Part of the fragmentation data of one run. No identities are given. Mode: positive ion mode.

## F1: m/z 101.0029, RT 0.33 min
strong (>30%): 101.004
medium (5-30%): 88.022 97.028
weak (<5%): 99.028

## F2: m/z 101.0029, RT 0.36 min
strong (>30%): 101.002
medium (5-30%): 83.043 97.033
weak (<5%): 88.020

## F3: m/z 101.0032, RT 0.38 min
strong (>30%): 101.003
medium (5-30%): 82.906 88.027 97.029
weak (<5%): 79.018

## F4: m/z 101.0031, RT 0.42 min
strong (>30%): 101.002
medium (5-30%): 88.015

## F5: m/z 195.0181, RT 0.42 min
strong (>30%): 133.084 166.986 195.020
medium (5-30%): 84.960 100.991 104.045 130.968 137.968 148.973 149.016 151.098 152.969 165.987 169.021 170.975 173.027 176.983 177.022

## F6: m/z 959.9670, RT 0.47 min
strong (>30%): 957.986 959.967
medium (5-30%): 383.048 384.957 399.432 453.710 453.939 509.839 522.819 580.747 589.369 679.953 741.792 743.855 872.032 921.978 933.740 957.875
weak (<5%): 492.701 546.731 728.840 852.964 898.440

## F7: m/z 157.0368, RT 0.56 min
strong (>30%): 79.021 112.027
medium (5-30%): 93.025 93.066 111.968 113.095 121.036 121.106 123.018 125.001 139.002 139.962 142.055 146.008 157.036

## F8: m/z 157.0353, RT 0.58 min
strong (>30%): 79.022 112.028
medium (5-30%): 95.972 106.987 107.941 115.127 123.027 130.085 132.986 138.934 143.017 149.011 151.970 157.035

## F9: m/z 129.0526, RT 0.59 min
strong (>30%): 129.051
medium (5-30%): 76.979 86.964 97.009 118.006 127.015

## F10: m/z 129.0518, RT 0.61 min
strong (>30%): 129.052
medium (5-30%): 86.956 101.110 107.023 115.016 116.931
weak (<5%): 88.952 116.004

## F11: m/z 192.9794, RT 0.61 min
strong (>30%): 164.986 192.979
medium (5-30%): 87.046 115.034 131.000 137.057 140.986 148.990 149.988 152.957 156.073 165.995 166.988 168.023 170.962 188.977
weak (<5%): 120.959

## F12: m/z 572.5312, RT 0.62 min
strong (>30%): 526.512
medium (5-30%): 135.999 139.045 146.020 149.012 167.021 195.024 259.912 264.044 289.020 292.116 304.856 315.886 319.095 347.254 393.960 404.884 412.753 454.908 454.951 474.474 475.488 527.003 527.503 528.017 528.509 535.507 539.227

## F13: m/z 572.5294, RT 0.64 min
strong (>30%): 526.504
medium (5-30%): 131.002 185.037 270.002 298.234 329.192 350.870 351.885 366.892 370.842 478.958 479.007 490.903 497.030 499.723 500.780 515.953 526.805 527.012 528.513 532.610 535.515 537.987 540.519 545.952 551.610 551.702 567.031

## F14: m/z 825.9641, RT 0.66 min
strong (>30%): 825.970
medium (5-30%): 115.038 180.868 247.928 311.943 321.917 337.908 358.819 358.892 368.951 386.953 469.916 559.759 581.933 582.747 657.918 675.970 678.895 684.591 686.610 693.908 693.956 701.842 773.214 822.003 823.019 823.399 823.746

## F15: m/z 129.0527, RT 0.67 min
strong (>30%): 129.053
medium (5-30%): 112.032 112.075 118.035
weak (<5%): 110.974

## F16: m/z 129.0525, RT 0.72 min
strong (>30%): 129.053
medium (5-30%): 82.064 105.000 116.932 127.016

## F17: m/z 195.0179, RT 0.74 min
strong (>30%): 89.061 98.061 101.001 116.965 133.090 135.042 142.970 144.960 147.986 148.034 148.973 150.966 166.958 166.985 171.000 172.997 177.012 178.011
medium (5-30%): 129.982 163.970

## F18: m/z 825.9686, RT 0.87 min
strong (>30%): 825.975
medium (5-30%): 115.035 246.914 271.951 285.978 318.942 336.864 337.908 339.904 347.983 355.904 358.884 469.924 516.810 576.644 581.942 620.828 642.816 657.163 679.662 693.971 694.265 695.946 711.979 736.795 782.757 822.011
weak (<5%): 454.940

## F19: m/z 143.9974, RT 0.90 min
strong (>30%): 84.959
medium (5-30%): 85.062 102.929 102.971 114.970 116.984 117.970 120.982 124.040 125.985 126.998 130.996 132.975 134.017

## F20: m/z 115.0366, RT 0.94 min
strong (>30%): 115.036
medium (5-30%): 79.020 96.051

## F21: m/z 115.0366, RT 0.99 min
strong (>30%): 115.037
medium (5-30%): 87.053

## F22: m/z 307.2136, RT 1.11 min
strong (>30%): 112.029 137.012 152.997 155.008 155.021 172.014 179.046 197.047 204.944 213.923 224.029 224.114 227.191 239.112 250.096 264.903 265.895 268.179 283.032 289.121 290.222 303.083 305.249
medium (5-30%): 173.091 223.120 249.018 290.254

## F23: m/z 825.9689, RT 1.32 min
strong (>30%): 825.966
medium (5-30%): 221.949 224.982 232.965 256.964 425.912 462.871 517.064 561.991 583.927 596.255 616.270 628.196 645.734 648.639 666.400 684.821 685.919 693.989 694.992 695.940 707.385 719.850 822.039
weak (<5%): 304.942 433.946 677.961 714.944

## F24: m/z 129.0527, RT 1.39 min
strong (>30%): 129.053
medium (5-30%): 84.959 87.018 95.007 127.011

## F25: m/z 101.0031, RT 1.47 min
strong (>30%): 88.025 97.030 101.003
medium (5-30%): 90.947
weak (<5%): 97.094

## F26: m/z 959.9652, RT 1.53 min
strong (>30%): 959.957
medium (5-30%): 149.011 215.076 405.889 453.074 461.308 467.949 536.247 559.343 568.014 674.611 717.682 729.955 764.884 776.699 809.919 815.037 825.943 825.982 921.998 955.974 957.951 958.014
weak (<5%): 713.965 955.779 956.974

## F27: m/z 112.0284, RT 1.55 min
strong (>30%): 112.027
medium (5-30%): 79.019 84.018 88.021 93.001 93.019 97.027 99.020 102.027

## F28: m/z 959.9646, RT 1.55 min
strong (>30%): 957.982 959.971
medium (5-30%): 168.061 175.028 239.100 275.102 346.090 365.963 427.734 445.409 617.853 621.871 651.243 666.901 691.947 731.415 785.275 805.971 816.239 889.505 921.980 922.025 957.589
weak (<5%): 714.930 825.925 866.872

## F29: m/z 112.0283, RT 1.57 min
strong (>30%): 93.021 112.029
medium (5-30%): 84.014 88.023 90.015 93.001 98.017 99.020 103.021
weak (<5%): 75.044 98.009

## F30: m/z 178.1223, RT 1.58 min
strong (>30%): 167.023 178.124
medium (5-30%): 83.015 84.962 86.975 119.049 137.022 140.046 149.010 150.014 175.065
weak (<5%): 134.953

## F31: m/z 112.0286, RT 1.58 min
strong (>30%): 112.028
medium (5-30%): 79.017 84.017 88.009 88.024 90.016 93.020 97.025 99.021 100.033 106.029 109.034
weak (<5%): 86.949 86.974 92.109

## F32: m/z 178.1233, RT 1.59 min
strong (>30%): 119.048 149.014 178.124
medium (5-30%): 84.960 91.055 101.002 112.029 112.992 132.957 134.955 137.009 140.010 150.017 167.026
weak (<5%): 130.997 134.985 159.001 159.980 165.034

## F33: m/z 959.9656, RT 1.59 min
strong (>30%): 262.188 958.009 959.967
medium (5-30%): 168.067 272.947 496.991 498.479 506.942 622.803 625.616 665.879 677.756 700.692 710.829 713.960 742.702 743.711 782.223 796.286 825.979 828.703 830.182 833.150 854.811 896.504 943.965 957.776 957.885

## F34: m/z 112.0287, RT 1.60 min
strong (>30%): 88.025 93.020 112.028
medium (5-30%): 75.046 84.015 99.021 101.029 106.032 107.009 109.034

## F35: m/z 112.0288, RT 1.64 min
strong (>30%): 93.020 112.028
medium (5-30%): 75.894 99.019 108.027

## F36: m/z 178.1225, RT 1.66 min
strong (>30%): 178.124
medium (5-30%): 149.014
weak (<5%): 92.057 112.022 119.046 131.001 132.029 146.961 155.029 167.028

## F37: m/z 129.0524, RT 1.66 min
strong (>30%): 129.052
medium (5-30%): 105.032

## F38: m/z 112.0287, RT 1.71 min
strong (>30%): 112.030
medium (5-30%): 79.011 84.017 88.023 90.018 93.021 97.029 98.008 98.945 106.022 106.960

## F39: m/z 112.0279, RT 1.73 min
strong (>30%): 93.020 112.029
medium (5-30%): 75.009 84.015 84.055 88.023 97.030 99.021 109.020
weak (<5%): 79.018 84.076 87.976 88.043 90.017 96.010 98.006

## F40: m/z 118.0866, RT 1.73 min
strong (>30%): 118.085
medium (5-30%): 115.036

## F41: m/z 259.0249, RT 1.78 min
strong (>30%): 131.001 149.012 184.990 223.046
medium (5-30%): 85.100 103.074 120.078 128.088 132.004 132.898 166.972 167.025 181.084 185.037 194.056 194.941 202.999 204.001 207.998 211.980 214.939 217.118 220.946 234.963 236.952 241.003 241.056 254.960

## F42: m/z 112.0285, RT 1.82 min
strong (>30%): 88.023 112.029
medium (5-30%): 93.020 97.015 100.021 106.010 109.038
weak (<5%): 80.016 83.060 95.024 100.060 107.014

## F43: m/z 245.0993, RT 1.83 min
strong (>30%): 245.098
medium (5-30%): 79.021 95.017 102.093 119.000 149.013 167.104 184.999 191.174 198.992 203.105 219.154 223.007 241.110

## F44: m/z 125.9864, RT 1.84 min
strong (>30%): 84.959 102.969

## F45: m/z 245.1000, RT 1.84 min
strong (>30%): 245.098
medium (5-30%): 99.044 109.031 112.025 147.977 149.009 153.000 170.954 172.104 182.952 184.956 185.000 201.928 203.003 227.173 232.996 239.022
weak (<5%): 167.014

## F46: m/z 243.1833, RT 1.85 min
strong (>30%): 243.184
medium (5-30%): 85.065 102.092 123.122 124.123 128.110 131.004 143.079 147.082 177.987 184.991 187.884 193.144 200.985 202.103 205.060 207.146 213.123 215.019 215.152 217.000
weak (<5%): 150.999

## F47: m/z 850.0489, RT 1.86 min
strong (>30%): 807.996 850.042
medium (5-30%): 129.048 197.993 230.927 320.905 326.981 341.979 392.950 429.947 458.253 459.078 540.370 563.968 578.307 598.621 600.318 675.978 693.971 712.170 721.256 725.515 807.875 808.981 810.007 811.966 832.076 842.523

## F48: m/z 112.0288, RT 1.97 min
strong (>30%): 93.021 112.029
medium (5-30%): 84.014 88.022 91.088 97.030 99.020 102.014 107.020 110.036
weak (<5%): 79.018 88.002 97.009 98.013 100.027 102.141

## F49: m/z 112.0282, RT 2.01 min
strong (>30%): 93.020 112.028
medium (5-30%): 79.017 84.015 88.022 97.029 99.022 100.025 100.883
weak (<5%): 89.019 93.001 93.046 97.006 102.022 106.017

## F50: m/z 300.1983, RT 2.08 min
strong (>30%): 300.200
medium (5-30%): 102.089 123.118 193.138 202.109 216.124
weak (<5%): 83.083 95.087 98.066 103.094 124.119 128.106 137.062 143.101 159.058 185.133 188.957 192.896 208.162 217.133 231.017 242.143 250.159 262.066 263.019 267.148 292.928 297.117

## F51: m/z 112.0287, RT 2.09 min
strong (>30%): 93.021 112.028
medium (5-30%): 88.023 90.016 91.025 99.020 106.014 109.037

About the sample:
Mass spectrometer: maXis
Run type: blank
Study: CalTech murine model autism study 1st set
